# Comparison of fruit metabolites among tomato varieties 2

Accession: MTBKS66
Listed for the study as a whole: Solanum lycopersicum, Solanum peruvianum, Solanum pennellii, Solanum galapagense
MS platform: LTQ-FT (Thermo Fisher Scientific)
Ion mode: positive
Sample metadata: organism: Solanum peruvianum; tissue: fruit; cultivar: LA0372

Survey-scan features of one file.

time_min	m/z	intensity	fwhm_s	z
11.01	1147.751	5.9e3	14	-
11.01	235.183	4.0e3	12	-
11.04	308.000	9.5e3	27	-
11.04	469.346	5.0e3	36	-
11.08	379.039	3.8e4	12	-
11.08	195.088	1.8e4	20	-
11.08	551.351	8.8e3	20	-
11.11	294.264	2.8e4	20	-
11.11	307.083	1.6e4	12	-
11.11	755.062	5.3e3	47	-
11.11	378.046	4.0e3	30	-
11.14	236.184	2.5e4	10	-
11.14	324.207	1.1e4	20	-
11.17	376.041	1.8e4	26	-
11.17	245.077	1.2e4	18	-
11.24	1102.664	4.8e3	22	-
11.27	286.103	1.6e4	20	-
11.27	819.413	7.8e3	37	-
11.31	294.264	2.8e4	8	-
11.31	198.185	1.3e4	10	-
11.31	377.045	3.9e3	20	-
11.34	236.184	2.6e4	8	-
11.34	325.113	3.5e3	8	-
11.37	753.065	4.4e3	12	-
11.37	172.169	3.9e3	14	-
11.37	249.208	3.1e3	16	-
11.40	294.264	2.4e4	8	-
11.40	339.155	1.6e4	14	-
11.40	309.997	9.8e3	148	-
11.40	224.186	6.9e3	82	-
11.44	266.232	2.4e4	33	-
11.44	625.275	6.0e3	49	-
11.44	204.087	5.1e3	33	-
11.44	609.242	3.0e3	22	-
11.47	294.264	2.8e4	26	-
11.47	540.946	2.4e4	91	-
11.47	286.103	2.1e4	14	-
11.47	252.217	1.4e4	138	-
11.47	324.207	1.0e4	10	-
11.47	1101.624	4.2e3	14	-
